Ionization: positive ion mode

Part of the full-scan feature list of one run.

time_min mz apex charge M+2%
7.28 425.214 2.3e3 - -
7.28 111.020 2.1e3 - -
7.28 217.107 6.3e3 - -
7.29 229.139 4.0e3 - -
7.29 258.133 2.2e3 - -
7.30 412.777 4.4e3 - -
7.30 305.159 2.2e3 - -
7.30 531.368 2.2e3 - -
7.30 575.484 4.9e3 - -
7.30 428.335 3.9e3 - -
7.30 472.365 3.5e3 1 -
7.30 359.238 2.3e3 - -
7.31 751.415 5.3e3 - -
7.31 604.535 2.0e3 - -
7.31 514.322 4.2e3 - -
7.32 514.328 3.9e3 - -
7.32 785.587 3.2e3 - -
7.32 526.434 2.2e3 - -
7.33 601.498 7.8e3 1 -
7.33 548.403 5.8e3 2 -
7.33 523.192 5.7e3 - -
7.33 190.132 2.6e3 - -
7.33 423.259 1.6e4 1 18
7.33 456.225 1.3e4 1 -
7.33 393.229 1.2e4 1 -
7.33 189.131 1.1e4 2 -
7.33 507.216 6.5e3 - -
7.33 360.221 5.9e3 - -
7.33 551.397 5.3e3 2 -
7.33 461.218 4.7e3 - -
7.33 576.909 4.2e3 1 -
7.33 534.390 4.1e3 - -
7.33 383.244 4.0e3 2 -
7.33 207.105 3.9e3 2 -
7.33 524.204 3.1e3 - -
7.33 281.247 2.8e3 - -
7.33 280.098 2.6e3 - -
7.33 161.133 2.1e3 - -
7.34 206.107 9.1e3 2 -
7.34 411.202 8.2e3 1 -
7.34 366.270 7.2e3 2 -
7.34 539.163 4.5e3 1 79
7.34 399.264 3.8e3 - -
7.34 479.192 3.5e3 - -
7.34 303.659 2.8e3 - -
7.34 589.915 2.7e3 2 -
7.34 527.313 2.1e3 - -
7.34 404.202 2.0e3 - -
7.35 367.277 3.5e3 - -
7.35 354.288 3.4e3 - -
7.35 671.454 3.2e3 1 -
7.35 536.406 2.6e3 - -
7.35 335.154 1.0e4 - -
7.35 317.178 8.6e3 1 -
7.35 222.125 4.2e3 2 -
7.35 489.252 2.9e3 - -
7.35 323.192 2.2e3 - -
7.36 280.095 2.9e3 - -
7.36 326.305 3.6e3 - -
7.37 400.305 3.1e3 - -
7.37 606.557 2.1e3 - -
7.37 344.260 4.6e3 1 -
7.37 340.393 4.1e3 - -
7.37 229.142 3.9e3 - -
7.37 744.578 2.9e3 - -
7.38 142.982 6.2e3 - -
7.39 399.769 6.7e3 - -
7.39 143.959 6.6e3 - -
7.39 299.255 4.4e3 1 -
7.39 516.388 2.6e3 1 -
7.39 201.975 3.2e3 - -
7.40 184.985 1.0e4 1 40
7.40 472.362 3.9e3 - -
7.40 504.344 3.5e3 - -
7.40 359.241 2.9e3 - -
7.40 477.225 2.5e3 - -
7.40 217.104 7.1e3 - -
7.40 461.283 2.4e3 - -
7.40 236.073 2.4e3 - -
7.40 111.091 2.4e3 - -
7.41 735.415 1.5e4 1 10
7.41 478.327 5.3e3 1 -
7.41 709.493 3.6e3 - -
7.41 337.104 3.3e3 - -
7.41 751.394 3.2e3 - -
7.41 239.969 2.0e3 - -
7.41 400.763 2.0e3 - -
7.41 496.339 5.6e3 1 -
7.41 133.063 3.7e3 - -
7.41 372.268 2.7e3 - -
7.41 273.914 2.5e3 - -
7.41 601.520 2.0e3 1 -
7.42 167.990 2.4e3 - -
7.42 125.086 6.1e3 - -
7.42 284.910 2.7e3 - -
7.42 236.070 2.2e3 - -
7.43 606.551 2.2e3 - -
7.43 560.371 5.3e3 - -
7.44 538.386 1.2e4 1 -
7.44 381.299 1.0e4 1 -
7.44 125.082 5.8e3 - -
7.44 427.303 5.0e3 - -
7.44 308.189 4.7e3 - -
7.44 400.304 3.4e3 - -
7.44 399.312 3.2e3 - -
7.44 471.332 3.0e3 - -
7.44 258.130 2.7e3 - -
7.44 465.257 2.4e3 - -
7.44 333.238 2.2e3 - -
7.44 403.283 3.0e3 - -
7.44 399.306 2.8e3 - -
7.44 363.289 2.8e3 - -
7.44 289.250 2.4e3 - -
7.44 210.127 2.2e3 - -
7.46 165.091 3.4e3 - -
7.46 497.152 3.2e3 1 -
7.46 713.445 2.8e3 - -
7.46 435.180 1.1e4 1 -
7.46 431.389 5.3e3 1 -
7.46 647.415 5.0e3 1 -
7.46 735.393 4.8e3 1 40
7.46 834.593 4.5e3 - -
7.46 453.153 3.9e3 - -
7.46 354.286 3.6e3 - -
7.46 382.165 3.4e3 - -
7.46 470.421 2.9e3 - -
7.46 824.553 2.9e3 1 -
7.46 741.531 2.8e3 - -
7.46 372.275 2.6e3 - -
7.46 723.499 2.1e3 - -
7.47 293.225 7.7e3 1 -
7.47 752.517 6.5e3 1 -
7.47 717.414 5.3e3 1 31
7.47 452.170 3.7e3 - -
7.47 453.160 3.7e3 - -
7.47 259.166 3.0e3 - -
7.47 115.054 2.5e3 - -
7.47 850.558 2.4e3 1 -
7.47 515.126 2.2e3 - -
7.47 410.254 2.0e3 - -
7.47 247.167 4.1e3 - -
7.47 779.535 3.6e3 - -
7.47 389.174 3.2e3 - -
7.47 419.202 2.6e3 - -
7.47 742.535 2.6e3 - -
7.47 441.199 2.4e3 - -
7.47 802.536 2.4e3 - -
7.47 245.151 2.3e3 - -
7.48 287.236 2.2e3 - -
7.48 189.114 2.0e3 - -
7.48 271.158 2.0e3 - -
7.48 480.342 2.7e3 - -
7.49 744.577 4.0e3 - -
7.49 363.163 2.8e3 - -
7.49 327.209 2.6e3 - -
7.49 518.364 2.2e3 - -
7.49 91.008 2.0e3 - -
7.49 679.418 5.0e3 1 -
7.49 399.321 2.4e3 - -
7.49 220.023 2.2e3 - -
7.49 722.509 2.0e3 - -
7.50 384.307 2.1e3 - -
7.50 242.282 2.1e3 - -
7.50 119.126 2.1e3 - -
7.50 365.264 2.0e3 - -
7.50 343.286 1.2e4 1 -
7.50 325.271 5.4e3 1 -
7.50 251.237 3.3e3 - -
7.50 191.118 3.3e3 - -
7.50 460.271 2.2e3 - -
7.51 321.213 9.3e3 - -
7.51 280.099 7.8e3 - -
7.51 255.946 5.1e3 - -
7.51 319.196 4.2e3 - -
7.51 159.029 2.2e3 - -
7.51 256.263 1.6e4 1 -
7.51 341.304 6.2e3 - -
7.51 128.019 2.2e3 - -
7.51 560.409 2.1e3 - -
7.52 508.377 2.1e3 - -
7.52 516.389 2.1e3 - -
7.52 623.314 8.6e3 1 -
7.52 583.323 6.8e3 1 -
7.52 236.073 2.4e3 - -
7.53 289.250 1.6e4 1 -
7.53 427.286 1.1e4 - -
7.53 744.592 4.7e3 1 -
7.53 565.312 3.6e3 - -
7.53 561.413 2.0e3 - -
7.54 210.127 1.3e4 2 -
7.54 465.252 1.2e4 1 -
7.54 363.288 9.0e3 1 -
7.54 345.210 4.8e3 1 -
7.54 400.273 3.8e3 - -
7.54 359.236 2.8e3 - -
7.54 236.070 2.2e3 - -
7.54 202.137 2.2e3 - -
7.54 255.232 5.6e3 - -
7.54 271.238 5.2e3 - -
7.54 378.298 5.1e3 - -
